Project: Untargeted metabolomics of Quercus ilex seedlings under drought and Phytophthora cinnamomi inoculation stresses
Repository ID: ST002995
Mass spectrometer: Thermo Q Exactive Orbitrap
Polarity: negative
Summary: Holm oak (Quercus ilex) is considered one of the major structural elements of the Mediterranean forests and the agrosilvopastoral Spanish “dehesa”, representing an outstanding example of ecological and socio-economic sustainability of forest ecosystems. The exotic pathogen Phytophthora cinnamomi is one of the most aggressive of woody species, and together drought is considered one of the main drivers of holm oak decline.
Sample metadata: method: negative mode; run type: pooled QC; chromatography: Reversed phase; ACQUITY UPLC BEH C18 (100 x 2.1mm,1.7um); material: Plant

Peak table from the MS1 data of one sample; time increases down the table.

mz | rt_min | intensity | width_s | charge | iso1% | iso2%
110.9756 | 4.46 | 1.7e6 | 19 | - | - | -
439.1216 | 4.46 | 1.6e6 | 3 | - | - | -
663.0618 | 4.46 | 1.6e6 | 3 | 2 | 47 | -
423.1056 | 4.46 | 1.5e6 | 3 | - | - | -
217.0503 | 4.46 | 1.1e6 | 3 | - | - | -
215.0348 | 4.46 | 9.5e5 | 3 | - | - | -
325.0293 | 4.46 | 6.8e5 | 5 | - | - | -
437.0250 | 4.46 | 5.3e5 | 5 | - | - | -
553.2130 | 4.46 | 5.2e5 | 3 | - | - | -
363.1023 | 4.46 | 4.5e5 | 3 | - | - | -
384.1296 | 4.46 | 4.4e5 | 4 | - | - | -
327.0716 | 4.47 | 3.4e6 | 3 | 1 | 16 | -
429.1033 | 4.47 | 1.9e6 | 3 | - | - | -
361.1121 | 4.47 | 1.6e6 | 3 | - | - | -
541.2131 | 4.47 | 1.6e6 | 4 | 1 | 27 | -
571.2023 | 4.47 | 1.4e6 | 3 | 1 | 29 | -
407.1166 | 4.47 | 1.3e6 | 3 | - | - | -
409.1499 | 4.47 | 1.3e6 | 3 | 1 | 17 | -
466.0277 | 4.47 | 9.6e5 | 3 | 2 | 52 | -
439.1603 | 4.47 | 9.5e5 | 4 | 1 | 22 | -
639.1687 | 4.47 | 8.4e5 | 3 | - | - | -
551.0383 | 4.48 | 4.1e6 | 3 | 2 | 49 | -
861.0884 | 4.48 | 2.6e6 | 4 | 2 | 88 | -
467.1188 | 4.48 | 2.0e6 | 3 | 1 | 25 | -
403.1604 | 4.48 | 1.2e6 | 3 | - | - | -
784.0752 | 4.48 | 1.0e6 | 3 | 2 | 60 | -
617.1296 | 4.48 | 4.8e5 | 5 | - | - | -
477.0668 | 4.50 | 4.1e6 | 5 | 1 | 21 | 5
617.0487 | 4.50 | 1.2e6 | 3 | 2 | 63 | -
377.1236 | 4.50 | 8.8e5 | 3 | - | - | -
485.1872 | 4.50 | 8.6e5 | 3 | - | - | -
583.1635 | 4.50 | 7.8e5 | 3 | - | - | -
387.1292 | 4.50 | 7.1e5 | 6 | - | - | -
473.1656 | 4.50 | 5.6e5 | 3 | - | - | -
599.1791 | 4.50 | 5.4e5 | 3 | - | - | -
179.0347 | 4.50 | 5.1e5 | 5 | - | - | -
539.1762 | 4.50 | 5.1e5 | 2 | - | - | -
403.0640 | 4.51 | 3.6e6 | 3 | 1 | 22 | -
387.0481 | 4.51 | 3.0e6 | 3 | 1 | 17 | -
357.0586 | 4.51 | 1.8e6 | 3 | - | - | -
325.0479 | 4.51 | 1.6e6 | 3 | - | - | -
503.1763 | 4.51 | 1.5e6 | 3 | - | - | -
469.1707 | 4.51 | 1.0e6 | 3 | 1 | 19 | -
453.1029 | 4.51 | 9.1e5 | 3 | - | - | -
227.0923 | 4.51 | 7.3e5 | 3 | - | - | -
469.1501 | 4.51 | 7.3e5 | 2 | - | - | -
239.0558 | 4.51 | 6.5e5 | 3 | - | - | -
363.1656 | 4.52 | 4.4e6 | 3 | 1 | 13 | -
447.1503 | 4.52 | 4.0e6 | 3 | 1 | 21 | -
468.0434 | 4.52 | 3.3e6 | 3 | 2 | 39 | -
611.0670 | 4.52 | 9.6e5 | 4 | 2 | 62 | -
353.1448 | 4.52 | 9.4e5 | 3 | - | - | -
159.0660 | 4.52 | 8.7e5 | 4 | - | - | -
411.1866 | 4.52 | 6.9e5 | 5 | - | - | -
176.9357 | 4.52 | 5.9e5 | 115 | - | - | -
285.1340 | 4.52 | 4.9e5 | 2 | - | - | -
499.1221 | 4.52 | 4.7e5 | 3 | - | - | -
409.1708 | 4.52 | 4.4e5 | 5 | - | - | -
429.1396 | 4.54 | 3.4e6 | 4 | 1 | 20 | -
431.1190 | 4.54 | 1.4e6 | 3 | - | - | -
587.1973 | 4.54 | 1.3e6 | 3 | - | - | -
499.1604 | 4.54 | 8.7e5 | 6 | 1 | 27 | -
1017.2082 | 4.54 | 6.8e5 | 3 | - | - | -
303.0869 | 4.54 | 6.8e5 | 3 | - | - | -
467.0355 | 4.54 | 6.7e5 | 5 | 2 | 45 | -
491.1222 | 4.54 | 6.2e5 | 3 | - | - | -
639.1689 | 4.54 | 6.1e5 | 3 | - | - | -
512.0585 | 4.54 | 5.8e5 | 5 | 2 | 58 | -
449.2023 | 4.55 | 2.9e6 | 4 | 1 | 21 | -
112.9814 | 4.55 | 2.1e6 | 37 | - | - | -
395.1915 | 4.55 | 1.6e6 | 3 | - | - | -
467.0825 | 4.55 | 1.2e6 | 4 | - | - | -
323.0323 | 4.55 | 1.1e6 | 3 | - | - | -
508.1002 | 4.55 | 9.7e5 | 3 | 2 | 52 | -
341.1235 | 4.55 | 8.5e5 | 3 | - | - | -
177.0190 | 4.55 | 7.7e5 | 4 | - | - | -
413.1660 | 4.55 | 6.8e5 | 3 | - | - | -
609.1804 | 4.55 | 4.5e5 | 4 | - | - | -
313.0560 | 4.55 | 4.2e5 | 3 | - | - | -
547.0852 | 4.57 | 1.5e6 | 4 | - | - | -
194.9462 | 4.57 | 1.3e6 | 113 | - | - | -
517.0953 | 4.57 | 1.2e6 | 4 | - | - | -
363.1192 | 4.57 | 9.5e5 | 4 | - | - | -
511.2021 | 4.57 | 8.5e5 | 3 | - | - | -
435.2230 | 4.57 | 7.9e5 | 3 | - | - | -
425.0143 | 4.57 | 7.7e5 | 3 | - | - | -
521.1864 | 4.57 | 6.5e5 | 3 | - | - | -
563.1013 | 4.57 | 4.5e5 | 3 | - | - | -
407.1166 | 4.57 | 4.5e5 | 3 | - | - | -
325.0923 | 4.58 | 2.3e6 | 4 | 1 | 19 | -
223.0608 | 4.58 | 1.8e6 | 4 | - | - | -
351.1290 | 4.58 | 1.4e6 | 3 | - | - | -
189.0766 | 4.58 | 1.3e6 | 3 | - | - | -
465.1217 | 4.58 | 7.8e5 | 3 | - | - | -
860.0804 | 4.58 | 7.0e5 | 11 | 2 | 71 | -
481.0983 | 4.58 | 6.3e5 | 4 | - | - | -
181.0504 | 4.58 | 6.1e5 | 4 | - | - | -
163.0398 | 4.58 | 6.0e5 | 7 | - | - | -
387.1057 | 4.58 | 5.9e5 | 3 | - | - | -
555.1710 | 4.58 | 5.4e5 | 4 | - | - | -
206.0819 | 4.58 | 5.0e5 | 3 | - | - | -
197.0452 | 4.58 | 4.7e5 | 4 | - | - | -
315.1193 | 4.58 | 4.7e5 | 4 | - | - | -
533.1866 | 4.59 | 3.1e6 | 4 | 1 | 28 | -
107.0501 | 4.59 | 1.6e6 | 4 | - | - | -
361.0924 | 4.59 | 1.5e6 | 4 | - | - | -
399.0350 | 4.59 | 1.4e6 | 3 | - | - | -
553.1530 | 4.59 | 1.3e6 | 4 | 1 | 19 | -
569.1690 | 4.59 | 1.1e6 | 4 | - | - | -
341.0872 | 4.59 | 5.9e5 | 3 | - | - | -
323.0404 | 4.59 | 5.1e5 | 3 | - | - | -
325.1132 | 4.59 | 4.6e5 | 4 | - | - | -
439.0855 | 4.59 | 4.6e5 | 4 | - | - | -
435.1290 | 4.61 | 4.5e6 | 3 | 1 | 25 | -
379.1601 | 4.61 | 2.6e6 | 3 | 1 | 15 | -
493.1533 | 4.61 | 2.6e6 | 3 | 1 | 19 | -
477.1374 | 4.61 | 2.2e6 | 3 | 1 | 17 | -
865.1974 | 4.61 | 1.8e6 | 12 | 1 | 45 | -
415.1370 | 4.61 | 1.7e6 | 3 | - | - | -
481.1345 | 4.61 | 1.6e6 | 3 | - | - | -
471.1713 | 4.61 | 1.3e6 | 5 | 1 | 18 | -
935.0781 | 4.61 | 6.3e5 | 4 | 2 | 74 | -
322.0926 | 4.61 | 5.5e5 | 3 | - | - | -
417.1376 | 4.61 | 5.0e5 | 4 | - | - | -
433.1709 | 4.61 | 4.4e5 | 6 | - | - | -
373.1497 | 4.62 | 2.9e6 | 4 | 1 | 22 | -
519.2049 | 4.62 | 2.8e6 | 3 | 1 | 22 | -
441.1889 | 4.62 | 1.8e6 | 3 | - | - | -
441.0820 | 4.62 | 1.6e6 | 3 | - | - | -
265.0749 | 4.62 | 9.8e5 | 3 | - | - | -
459.1502 | 4.62 | 7.7e5 | 4 | - | - | -
872.0795 | 4.62 | 6.3e5 | 7 | 2 | 96 | -
475.1449 | 4.62 | 6.0e5 | 5 | - | - | -
355.1028 | 4.62 | 5.9e5 | 3 | - | - | -
910.0771 | 4.62 | 5.5e5 | 7 | 2 | 87 | -
515.1533 | 4.62 | 5.3e5 | 4 | - | - | -
709.0775 | 4.62 | 4.8e5 | 5 | 2 | 79 | -
471.1502 | 4.62 | 4.6e5 | 5 | - | - | -
591.1864 | 4.63 | 1.9e6 | 4 | 1 | 31 | -
431.1188 | 4.63 | 1.5e6 | 3 | - | - | -
421.1112 | 4.63 | 1.5e6 | 3 | - | - | -
391.1217 | 4.63 | 1.4e6 | 3 | - | - | -
353.1212 | 4.63 | 9.0e5 | 3 | - | - | -
239.1286 | 4.63 | 8.0e5 | 3 | - | - | -
879.2134 | 4.63 | 5.7e5 | 3 | - | - | -
333.1185 | 4.63 | 5.0e5 | 3 | - | - | -
275.1052 | 4.63 | 4.7e5 | 3 | - | - | -
543.1922 | 4.65 | 3.4e6 | 4 | 1 | 22 | 6
157.0503 | 4.65 | 2.8e6 | 3 | - | - | -
527.0639 | 4.65 | 2.5e6 | 3 | 2 | 52 | -
393.1761 | 4.65 | 2.4e6 | 4 | - | - | -
225.0765 | 4.65 | 1.8e6 | 3 | - | - | -
199.0973 | 4.65 | 1.5e6 | 5 | 1 | 11 | -
387.1290 | 4.65 | 8.8e5 | 4 | - | - | -
385.0559 | 4.65 | 6.4e5 | 3 | - | - | -
515.2338 | 4.65 | 4.8e5 | 3 | - | - | -
113.0606 | 4.65 | 4.7e5 | 4 | - | - | -
329.0873 | 4.66 | 2.3e6 | 4 | 1 | 15 | -
796.0740 | 4.66 | 1.8e6 | 3 | 2 | 61 | -
834.0719 | 4.66 | 1.2e6 | 3 | 2 | 84 | -
233.1026 | 4.66 | 1.2e6 | 3 | - | - | -
784.0752 | 4.66 | 7.4e5 | 5 | 2 | 80 | -
845.0628 | 4.66 | 4.8e5 | 3 | 2 | 72 | -
112.9819 | 4.68 | 2.2e6 | 30 | - | - | -
453.1759 | 4.68 | 6.8e5 | 4 | - | - | -
305.1237 | 4.68 | 6.2e5 | 3 | - | - | -
443.0800 | 4.68 | 6.1e5 | 3 | - | - | -
219.1234 | 4.68 | 5.7e5 | 3 | - | - | -
555.1710 | 4.68 | 5.4e5 | 5 | - | - | -
584.1051 | 4.68 | 4.8e5 | 3 | 2 | 81 | -
409.0593 | 4.69 | 2.1e6 | 4 | 1 | 25 | -
395.1916 | 4.69 | 1.5e6 | 4 | 1 | 16 | -
533.1867 | 4.69 | 1.1e6 | 4 | - | - | -
293.1240 | 4.69 | 5.0e5 | 4 | - | - | -
679.2015 | 4.69 | 5.0e5 | 3 | - | - | -
487.1811 | 4.69 | 4.2e5 | 5 | - | - | -
307.0853 | 4.70 | 3.9e6 | 3 | 1 | 13 | -
407.1340 | 4.70 | 8.8e5 | 7 | - | - | -
399.0923 | 4.70 | 7.0e5 | 3 | - | - | -
637.1376 | 4.70 | 6.8e5 | 3 | - | - | -
221.0815 | 4.70 | 6.6e5 | 4 | - | - | -
545.1657 | 4.70 | 6.3e5 | 7 | - | - | -
525.2181 | 4.70 | 5.9e5 | 4 | - | - | -
333.0610 | 4.70 | 5.7e5 | 3 | - | - | -
277.0689 | 4.70 | 5.5e5 | 3 | - | - | -
398.0875 | 4.70 | 5.4e5 | 4 | - | - | -
239.0922 | 4.70 | 5.3e5 | 4 | - | - | -
377.0872 | 4.70 | 5.1e5 | 5 | - | - | -
173.0451 | 4.70 | 5.0e5 | 4 | - | - | -
269.1503 | 4.70 | 4.6e5 | 6 | - | - | -
652.1318 | 4.70 | 4.4e5 | 6 | 2 | 57 | -
447.1503 | 4.72 | 4.2e6 | 3 | 1 | 20 | -
407.0978 | 4.72 | 2.5e6 | 4 | - | - | -
443.1552 | 4.72 | 2.3e6 | 3 | 1 | 20 | -
517.1915 | 4.72 | 1.5e6 | 3 | - | - | -
609.1455 | 4.72 | 8.7e5 | 3 | - | - | -
523.2024 | 4.72 | 8.4e5 | 3 | - | - | -
947.0764 | 4.72 | 6.3e5 | 3 | 2 | 84 | -
315.1194 | 4.72 | 5.0e5 | 4 | - | - | -
515.1376 | 4.72 | 4.6e5 | 3 | - | - | -
936.0863 | 4.73 | 4.3e6 | 3 | 2 | 85 | -
135.0449 | 4.73 | 1.6e6 | 3 | - | - | -
431.1188 | 4.73 | 1.4e6 | 4 | - | - | -
299.0767 | 4.73 | 1.1e6 | 4 | - | - | -
475.1815 | 4.73 | 1.1e6 | 3 | - | - | -
521.1865 | 4.73 | 9.3e5 | 6 | 1 | 20 | -
345.0823 | 4.73 | 7.7e5 | 2 | - | - | -
433.1350 | 4.73 | 7.7e5 | 4 | - | - | -
369.0821 | 4.73 | 7.1e5 | 3 | - | - | -
473.1657 | 4.73 | 6.0e5 | 5 | - | - | -
567.2072 | 4.73 | 5.6e5 | 3 | - | - | -
393.1762 | 4.74 | 2.6e6 | 5 | - | - | -
541.1917 | 4.74 | 2.4e6 | 3 | 1 | 28 | -
627.2286 | 4.74 | 2.2e6 | 3 | 1 | 36 | -
465.1033 | 4.74 | 2.1e6 | 4 | - | - | -
417.1397 | 4.74 | 1.6e6 | 3 | - | - | -
587.1972 | 4.74 | 1.4e6 | 3 | - | - | -
263.0591 | 4.74 | 1.4e6 | 3 | - | - | -
248.9600 | 4.74 | 1.4e6 | 19 | - | - | -
413.0696 | 4.74 | 1.2e6 | 4 | - | - | -
377.1811 | 4.74 | 9.4e5 | 3 | - | - | -
621.1969 | 4.74 | 7.1e5 | 3 | - | - | -
601.2130 | 4.74 | 5.8e5 | 3 | - | - | -
555.2073 | 4.74 | 4.7e5 | 3 | - | - | -
639.1687 | 4.74 | 4.2e5 | 3 | - | - | -
395.0952 | 4.76 | 2.6e6 | 3 | - | - | -
425.0851 | 4.76 | 2.4e6 | 3 | 1 | 17 | -
78.9589 | 4.76 | 2.2e6 | 44 | - | - | -
385.1134 | 4.76 | 1.8e6 | 4 | 1 | 19 | 29
110.9756 | 4.76 | 1.7e6 | 5 | - | - | -
441.1010 | 4.76 | 8.9e5 | 3 | - | - | -
347.1340 | 4.76 | 6.5e5 | 4 | - | - | -
595.0930 | 4.76 | 5.8e5 | 3 | - | - | -
112.4203 | 4.76 | 5.4e5 | 12 | - | - | -
113.5537 | 4.76 | 5.4e5 | 9 | - | - | -
561.1393 | 4.77 | 1.9e6 | 4 | 1 | 38 | -
419.1555 | 4.77 | 8.5e5 | 3 | - | - | -
465.1218 | 4.77 | 7.6e5 | 4 | - | - | -
525.1972 | 4.77 | 7.0e5 | 4 | 1 | 27 | -
663.0617 | 4.77 | 6.3e5 | 3 | - | - | -
431.1915 | 4.79 | 3.6e6 | 3 | 1 | 20 | -
407.1090 | 4.79 | 2.2e6 | 4 | 1 | 21 | -
351.1290 | 4.79 | 1.4e6 | 3 | - | - | -
403.1604 | 4.79 | 1.3e6 | 4 | 1 | 20 | -
189.0765 | 4.79 | 1.2e6 | 4 | - | - | -
449.1062 | 4.79 | 7.3e5 | 4 | - | - | -
241.0713 | 4.79 | 4.8e5 | 3 | - | - | -
567.1683 | 4.79 | 4.6e5 | 4 | - | - | -
593.1293 | 4.79 | 4.3e5 | 4 | - | - | -
948.0850 | 4.80 | 3.1e6 | 4 | 2 | 88 | -
986.0824 | 4.80 | 2.2e6 | 3 | 2 | 94 | -
729.1450 | 4.80 | 2.1e6 | 3 | 1 | 40 | 10
543.1920 | 4.80 | 1.3e6 | 3 | 1 | 23 | -
411.1867 | 4.80 | 8.0e5 | 4 | 1 | 18 | -
509.1501 | 4.80 | 7.1e5 | 3 | - | - | -
104.1228 | 4.80 | 6.1e5 | 3 | - | - | -
104.1250 | 4.80 | 5.8e5 | 3 | - | - | -
104.1786 | 4.80 | 5.7e5 | 3 | - | - | -
997.0735 | 4.80 | 5.6e5 | 4 | 2 | 100 | -
104.1808 | 4.80 | 5.4e5 | 3 | - | - | -
321.1086 | 4.80 | 4.7e5 | 2 | - | - | -
521.2021 | 4.81 | 3.6e6 | 3 | 1 | 27 | 47
287.0557 | 4.81 | 2.4e6 | 3 | 1 | 18 | -
567.2079 | 4.81 | 1.5e6 | 3 | 1 | 33 | -
201.1130 | 4.81 | 1.1e6 | 4 | - | - | -
491.1766 | 4.81 | 9.5e5 | 3 | - | - | -
583.2031 | 4.81 | 9.1e5 | 3 | 1 | 29 | -
343.1391 | 4.81 | 6.9e5 | 4 | - | - | -
387.1654 | 4.81 | 6.2e5 | 2 | - | - | -
409.1498 | 4.81 | 5.4e5 | 7 | - | - | -
391.1604 | 4.83 | 1.3e6 | 4 | 1 | 25 | -
365.1809 | 4.83 | 5.9e5 | 4 | - | - | -
473.1655 | 4.83 | 5.6e5 | 3 | - | - | -
617.1291 | 4.83 | 5.3e5 | 6 | 1 | 40 | -
451.0877 | 4.83 | 5.1e5 | 4 | - | - | -
349.1497 | 4.83 | 5.0e5 | 3 | - | - | -
677.0592 | 4.84 | 1.8e6 | 3 | 2 | 74 | -
229.0478 | 4.84 | 1.5e6 | 4 | - | - | -
251.0298 | 4.84 | 1.3e6 | 3 | - | - | -
545.2080 | 4.84 | 1.1e6 | 4 | 1 | 24 | -
172.0977 | 4.84 | 1.0e6 | 7 | - | - | -
373.0922 | 4.84 | 7.0e5 | 3 | - | - | -
675.2075 | 4.84 | 6.3e5 | 3 | - | - | -
267.0456 | 4.84 | 5.3e5 | 4 | - | - | -
394.1792 | 4.84 | 5.3e5 | 4 | - | - | -
535.2018 | 4.84 | 4.6e5 | 6 | - | - | -
355.1028 | 4.84 | 4.5e5 | 3 | - | - | -
261.0289 | 4.84 | 4.2e5 | 3 | - | - | -
427.1816 | 4.85 | 1.2e6 | 4 | 1 | 21 | -
583.1817 | 4.85 | 1.1e6 | 3 | - | - | -
403.1604 | 4.85 | 9.4e5 | 4 | - | - | -
659.1973 | 4.85 | 8.6e5 | 3 | - | - | -
537.1728 | 4.85 | 6.5e5 | 13 | - | - | -
439.1060 | 4.85 | 5.0e5 | 3 | - | - | -
447.1864 | 4.85 | 4.5e5 | 6 | - | - | -
587.1973 | 4.87 | 3.6e6 | 3 | - | - | -
377.1811 | 4.87 | 2.8e6 | 3 | 1 | 18 | -
405.1296 | 4.87 | 1.1e6 | 3 | - | - | -
573.0667 | 4.87 | 8.7e5 | 3 | - | - | -
609.1794 | 4.87 | 8.3e5 | 3 | - | - | -
557.1477 | 4.87 | 6.4e5 | 3 | - | - | -
519.2062 | 4.87 | 5.5e5 | 5 | - | - | -
467.2129 | 4.87 | 5.5e5 | 3 | - | - | -
489.1612 | 4.87 | 5.1e5 | 3 | - | - | -
259.1183 | 4.87 | 5.0e5 | 6 | - | - | -
637.1539 | 4.87 | 4.2e5 | 4 | - | - | -
443.1551 | 4.88 | 4.4e6 | 4 | 1 | 23 | -
375.1654 | 4.88 | 4.2e6 | 3 | 1 | 18 | -
539.1762 | 4.88 | 3.8e6 | 6 | 1 | 24 | -
110.9756 | 4.88 | 1.9e6 | 3 | - | - | -
525.2180 | 4.88 | 1.2e6 | 4 | - | - | -
351.1291 | 4.88 | 1.1e6 | 3 | - | - | -
363.1654 | 4.88 | 8.1e5 | 4 | - | - | -
360.1084 | 4.88 | 8.0e5 | 3 | - | - | -
527.1976 | 4.88 | 7.9e5 | 3 | 1 | 30 | -
609.1087 | 4.88 | 7.1e5 | 4 | - | - | -
627.1712 | 4.88 | 5.7e5 | 3 | - | - | -
295.0794 | 4.88 | 5.5e5 | 3 | - | - | -
571.2024 | 4.90 | 2.1e6 | 5 | 1 | 26 | -
563.2336 | 4.90 | 1.3e6 | 3 | - | - | -
444.1297 | 4.90 | 7.5e5 | 2 | 1 | 26 | -
483.1147 | 4.90 | 6.9e5 | 3 | - | - | -
307.0854 | 4.90 | 6.4e5 | 3 | - | - | -
245.1026 | 4.90 | 6.1e5 | 3 | - | - | -
285.1328 | 4.90 | 4.5e5 | 7 | - | - | -
579.2284 | 4.90 | 4.4e5 | 6 | - | - | -
305.1601 | 4.90 | 4.4e5 | 5 | - | - | -
517.2644 | 4.91 | 4.1e6 | 3 | 1 | 26 | -
451.2180 | 4.91 | 2.4e6 | 4 | 1 | 24 | -
199.0973 | 4.91 | 1.6e6 | 3 | - | - | -
357.1184 | 4.91 | 1.2e6 | 4 | - | - | -
271.1183 | 4.91 | 9.4e5 | 3 | - | - | -
525.1606 | 4.91 | 9.4e5 | 3 | - | - | -
275.0195 | 4.91 | 7.4e5 | 3 | - | - | -
543.0405 | 4.91 | 6.2e5 | 4 | - | - | -
385.1858 | 4.91 | 6.0e5 | 4 | - | - | -
449.1851 | 4.91 | 5.2e5 | 6 | - | - | -
313.0561 | 4.92 | 2.2e6 | 3 | - | - | -
927.1099 | 4.92 | 1.8e6 | 3 | - | - | -
531.0381 | 4.92 | 1.4e6 | 4 | - | - | -
505.0961 | 4.92 | 1.3e6 | 3 | 1 | 23 | -
299.0895 | 4.92 | 7.5e5 | 3 | - | - | -
555.0743 | 4.92 | 6.9e5 | 3 | - | - | -
523.1449 | 4.92 | 5.8e5 | 7 | - | - | -
629.0776 | 4.92 | 5.5e5 | 3 | - | - | -
315.1059 | 4.92 | 4.6e5 | 3 | - | - | -
561.1774 | 4.92 | 4.4e5 | 3 | - | - | -
281.1390 | 4.94 | 2.9e6 | 4 | - | - | -
587.3064 | 4.94 | 2.6e6 | 3 | 1 | 30 | -
407.1091 | 4.94 | 1.7e6 | 5 | 1 | 20 | -
305.1237 | 4.94 | 1.6e6 | 4 | - | - | -
497.1692 | 4.94 | 1.5e6 | 6 | 1 | 22 | -
442.0856 | 4.94 | 1.4e6 | 3 | - | - | -
269.1003 | 4.94 | 1.3e6 | 3 | - | - | -
181.0504 | 4.94 | 9.4e5 | 4 | - | - | -
437.1080 | 4.94 | 7.6e5 | 3 | 1 | 28 | -
503.1219 | 4.94 | 7.5e5 | 6 | 1 | 34 | -
427.0790 | 4.94 | 6.8e5 | 3 | - | - | -
513.0978 | 4.94 | 6.3e5 | 6 | - | - | -
467.1189 | 4.94 | 6.1e5 | 5 | - | - | -
489.0794 | 4.94 | 5.5e5 | 3 | - | - | -
459.0904 | 4.94 | 5.0e5 | 3 | - | - | -
448.1816 | 4.95 | 3.0e6 | 6 | - | - | -
551.1502 | 4.95 | 1.5e6 | 6 | 1 | 32 | 75
817.3851 | 4.95 | 1.4e6 | 3 | - | - | -
289.1653 | 4.95 | 1.3e6 | 4 | - | - | -
485.1871 | 4.95 | 1.2e6 | 3 | - | - | -
471.1710 | 4.95 | 8.9e5 | 3 | - | - | -
569.1867 | 4.95 | 5.8e5 | 7 | 1 | 24 | -
107.7999 | 4.95 | 5.7e5 | 5 | - | - | -
530.1082 | 4.95 | 5.7e5 | 4 | - | - | -
531.1144 | 4.95 | 5.3e5 | 3 | - | - | -
517.1375 | 4.95 | 5.2e5 | 6 | - | - | -
447.1501 | 4.95 | 4.7e5 | 7 | - | - | -
481.0982 | 4.95 | 4.6e5 | 7 | - | - | -
489.1492 | 4.95 | 4.5e5 | 5 | - | - | -
119.0499 | 4.96 | 3.4e6 | 4 | - | - | -
112.9896 | 4.96 | 2.0e6 | 58 | - | - | -
287.1496 | 4.96 | 1.9e6 | 3 | - | - | -
573.0662 | 4.96 | 1.1e6 | 3 | 1 | 30 | -
175.0972 | 4.96 | 6.9e5 | 4 | - | - | -
529.2491 | 4.96 | 5.1e5 | 3 | - | - | -
134.8649 | 4.96 | 5.0e5 | 55 | - | - | -
481.1709 | 4.98 | 2.9e6 | 3 | 1 | 22 | -
112.9817 | 4.98 | 2.2e6 | 14 | - | - | -
407.0615 | 4.98 | 1.9e6 | 3 | 1 | 16 | -
565.1165 | 4.98 | 1.8e6 | 3 | 1 | 30 | -
495.1501 | 4.98 | 1.6e6 | 4 | 1 | 23 | -
487.1012 | 4.98 | 7.0e5 | 3 | - | - | -
464.0957 | 4.98 | 6.7e5 | 3 | - | - | -
434.1060 | 4.98 | 5.9e5 | 3 | - | - | -
285.0975 | 4.98 | 4.4e5 | 3 | - | - | -
405.0459 | 4.98 | 4.3e5 | 3 | - | - | -
436.2266 | 4.98 | 4.2e5 | 7 | - | - | -
311.0380 | 4.99 | 3.1e6 | 3 | - | - | -
523.1811 | 4.99 | 3.1e6 | 3 | 1 | 30 | -
197.0452 | 4.99 | 3.1e6 | 4 | - | - | -
405.1297 | 4.99 | 2.7e6 | 4 | 1 | 24 | -
391.1605 | 4.99 | 1.8e6 | 3 | 1 | 17 | -
305.0298 | 4.99 | 1.2e6 | 3 | - | - | -
